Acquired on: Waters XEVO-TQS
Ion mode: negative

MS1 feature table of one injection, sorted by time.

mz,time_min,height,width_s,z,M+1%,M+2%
498.887,10.25,2.5e6,26,-,-,-
398.899,10.25,1.7e6,24,-,-,-
424.824,10.25,1.5e6,26,-,-,-
268.946,10.25,1.5e6,16,-,-,-
269.010,10.25,1.5e6,32,-,-,-
338.981,10.25,1.3e6,37,-,-,-
240.778,10.25,1.3e6,16,-,-,-
267.218,10.30,2.2e6,24,-,-,-
116.704,10.30,1.7e6,37,-,-,-
241.162,10.30,1.6e6,26,-,-,-
576.660,10.30,1.3e6,24,-,-,-
60.107,10.30,1.3e6,45,-,-,-
179.575,10.34,2.8e6,40,-,-,-
284.438,10.34,2.4e6,42,-,-,-
252.941,10.34,2.3e6,63,-,-,-
420.599,10.34,1.8e6,29,-,-,-
264.593,10.34,1.4e6,66,-,-,-
266.641,10.34,1.1e6,26,-,-,-
253.326,10.38,2.1e6,69,-,-,-
281.173,10.38,1.8e6,42,-,-,-
135.655,10.38,1.6e6,32,-,-,-
253.390,10.38,1.2e6,21,-,-,-
293.209,10.38,1.1e6,18,-,-,-
284.374,10.43,2.6e6,63,-,-,-
576.276,10.43,2.2e6,66,-,-,-
498.567,10.43,1.8e6,13,-,-,-
265.425,10.43,1.6e6,16,-,-,-
480.515,10.43,1.5e6,37,-,-,-
576.020,10.43,1.0e6,29,-,-,-
451.582,10.47,3.2e6,140,-,-,-
421.047,10.47,2.7e6,47,-,-,-
150.445,10.47,2.3e6,29,-,-,-
479.747,10.47,2.2e6,76,-,-,-
179.703,10.47,2.0e6,82,-,-,-
253.133,10.47,1.8e6,47,-,-,-
498.631,10.47,1.8e6,42,-,-,-
277.140,10.47,1.1e6,13,-,-,-
478.595,10.52,6.9e6,116,-,-,-
140.713,10.52,2.1e6,45,-,-,-
324.577,10.52,2.0e6,16,-,-,-
268.754,10.52,1.9e6,21,-,-,-
241.034,10.52,1.7e6,26,-,-,-
297.306,10.52,9.8e5,21,-,-,-
266.769,10.56,2.2e6,50,-,-,-
575.828,10.56,1.7e6,18,-,-,-
480.259,10.56,1.7e6,61,-,-,-
267.089,10.56,1.5e6,13,-,-,-
197.180,10.56,1.3e6,16,-,-,-
242.186,10.56,1.3e6,50,-,-,-
241.354,10.56,1.3e6,69,-,-,-
240.906,10.56,1.3e6,26,-,-,-
297.242,10.56,1.2e6,26,-,-,-
283.990,10.60,2.7e6,61,-,-,-
452.286,10.60,2.3e6,29,-,-,-
421.368,10.60,2.2e6,71,-,-,-
632.412,10.60,2.0e6,71,-,-,-
576.148,10.60,2.0e6,29,-,-,-
296.794,10.60,2.0e6,61,-,-,-
292.697,10.60,1.8e6,71,-,-,-
311.518,10.60,1.7e6,21,-,-,-
269.202,10.60,1.7e6,53,-,-,-
311.005,10.60,1.6e6,58,-,-,-
268.882,10.60,1.4e6,53,-,-,-
422.200,10.60,1.2e6,29,-,-,-
480.003,10.65,2.9e6,37,-,-,-
256.526,10.65,2.0e6,55,-,-,-
480.643,10.65,2.0e6,21,-,-,-
576.468,10.65,1.9e6,29,-,-,-
281.301,10.65,1.6e6,61,-,-,-
339.173,10.69,2.3e6,24,-,-,-
632.796,10.69,2.1e6,32,-,-,-
420.599,10.69,1.8e6,34,-,-,-
398.707,10.69,1.6e6,11,-,-,-
452.862,10.69,1.5e6,21,-,-,-
631.900,10.69,1.4e6,50,-,-,-
451.710,10.73,2.4e6,63,-,-,-
179.639,10.73,2.0e6,55,-,-,-
266.961,10.73,1.8e6,45,-,-,-
252.877,10.73,1.6e6,26,-,-,-
367.211,10.73,1.5e6,21,-,-,-
452.926,10.73,1.2e6,13,-,-,-
135.783,10.78,2.3e6,32,-,-,-
253.197,10.78,2.2e6,63,-,-,-
576.596,10.78,2.0e6,40,-,-,-
325.473,10.78,1.9e6,66,-,-,-
252.813,10.78,1.8e6,50,-,-,-
576.084,10.78,1.8e6,47,-,-,-
197.244,10.78,1.6e6,21,-,-,-
632.668,10.78,1.6e6,29,-,-,-
269.266,10.78,1.6e6,29,-,-,-
311.454,10.78,1.5e6,18,-,-,-
425.336,10.78,1.2e6,24,-,-,-
398.835,10.82,2.6e6,74,-,-,-
451.646,10.82,2.5e6,116,-,-,-
480.195,10.82,2.0e6,53,-,-,-
632.604,10.82,2.0e6,74,-,-,-
227.142,10.82,2.0e6,47,-,-,-
632.028,10.82,1.6e6,50,-,-,-
269.330,10.82,1.4e6,32,-,-,-
498.247,10.82,1.4e6,21,-,-,-
498.439,10.82,1.3e6,45,-,-,-
146.859,10.82,1.2e6,18,-,-,-
478.275,10.87,1.1e7,150,-,-,-
478.723,10.87,5.4e6,87,-,-,-
136.104,10.87,2.2e6,37,-,-,-
479.683,10.87,2.0e6,79,-,-,-
575.956,10.87,1.9e6,63,-,-,-
338.789,10.87,1.5e6,13,-,-,-
632.220,10.87,1.4e6,34,-,-,-
226.950,10.87,1.4e6,18,-,-,-
421.944,10.87,1.3e6,24,-,-,-
179.575,10.91,1.8e6,21,-,-,-
450.045,10.95,1.2e7,177,-,-,-
479.363,10.95,3.6e6,63,-,-,-
451.454,10.95,3.5e6,63,-,-,-
451.902,10.95,3.2e6,58,-,-,-
480.131,10.95,2.0e6,40,-,-,-
269.010,10.95,1.7e6,21,-,-,-
269.138,10.95,1.5e6,42,-,-,-
171.316,10.95,1.4e6,21,-,-,-
451.390,11.00,4.5e6,74,-,-,-
480.323,11.00,2.4e6,34,-,-,-
424.824,11.00,2.2e6,16,-,-,-
292.953,11.00,1.9e6,32,-,-,-
479.939,11.00,1.7e6,45,-,-,-
632.540,11.00,1.4e6,47,-,-,-
479.491,11.04,3.2e6,158,-,-,-
284.438,11.04,1.9e6,16,-,-,-
293.273,11.04,1.8e6,13,-,-,-
695.396,11.04,1.7e6,26,-,-,-
242.058,11.04,1.5e6,32,-,-,-
451.326,11.09,3.7e6,158,-,-,-
451.518,11.09,3.3e6,208,-,-,-
265.425,11.09,2.1e6,16,-,-,-
421.880,11.09,1.9e6,18,-,-,-
284.566,11.09,1.6e6,40,-,-,-
604.248,11.09,1.4e6,16,-,-,-
478.659,11.13,6.2e6,90,-,-,-
451.134,11.13,5.3e6,84,-,-,-
451.966,11.13,2.8e6,82,-,-,-
197.244,11.13,2.7e6,21,-,-,-
297.242,11.13,2.2e6,26,-,-,-
631.964,11.13,2.0e6,45,-,-,-
398.643,11.13,1.9e6,32,-,-,-
293.081,11.13,1.8e6,32,-,-,-
449.981,11.17,1.2e7,137,-,-,-
479.427,11.17,3.2e6,111,-,-,-
284.502,11.17,3.0e6,47,-,-,-
452.222,11.17,2.4e6,47,-,-,-
632.092,11.17,2.4e6,76,-,-,-
480.067,11.17,2.4e6,58,-,-,-
575.828,11.17,1.4e6,16,-,-,-
478.147,11.22,9.0e6,129,-,-,-
576.340,11.22,3.1e6,21,-,-,-
116.769,11.22,2.9e6,24,-,-,-
256.590,11.22,2.7e6,71,-,-,-
452.350,11.22,1.7e6,24,-,-,-
281.045,11.22,1.4e6,26,-,-,-
398.515,11.22,1.3e6,26,-,-,-
283.862,11.26,2.6e6,74,-,-,-
480.451,11.26,2.5e6,82,-,-,-
498.631,11.26,2.0e6,53,-,-,-
576.404,11.26,2.0e6,55,-,-,-
241.930,11.26,1.8e6,18,-,-,-
479.619,11.31,3.8e6,50,-,-,-
479.299,11.31,3.8e6,171,-,-,-
477.635,11.31,3.3e6,134,-,-,-
480.387,11.31,3.0e6,18,-,-,-
119.329,11.31,2.7e6,76,-,-,-
266.833,11.31,2.5e6,61,-,-,-
453.630,11.31,2.2e6,26,-,-,-
297.178,11.31,2.0e6,37,-,-,-
268.818,11.31,1.4e6,32,-,-,-
424.760,11.31,1.3e6,16,-,-,-
576.084,11.35,3.2e6,32,-,-,-
498.567,11.35,2.4e6,16,-,-,-
240.970,11.35,2.4e6,32,-,-,-
452.286,11.35,2.0e6,32,-,-,-
197.308,11.35,2.0e6,16,-,-,-
576.212,11.35,2.0e6,100,-,-,-
498.503,11.35,1.9e6,58,-,-,-
499.015,11.35,1.9e6,90,-,-,-
179.639,11.35,1.9e6,21,-,-,-
293.209,11.35,1.6e6,40,-,-,-
451.070,11.39,4.7e6,90,-,-,-
292.761,11.39,2.9e6,45,-,-,-
452.158,11.39,2.8e6,34,-,-,-
339.365,11.39,2.5e6,34,-,-,-
451.838,11.39,2.2e6,66,-,-,-
480.515,11.39,1.8e6,18,-,-,-
252.877,11.39,1.8e6,24,-,-,-
352.936,11.39,1.7e6,26,-,-,-
576.468,11.39,1.5e6,13,-,-,-
143.146,11.39,1.2e6,18,-,-,-
179.767,11.44,3.3e6,58,-,-,-
311.390,11.44,2.9e6,126,-,-,-
116.961,11.44,2.7e6,42,-,-,-
155.246,11.44,2.6e6,40,-,-,-
180.215,11.44,2.6e6,142,-,-,-
632.284,11.44,2.4e6,71,-,-,-
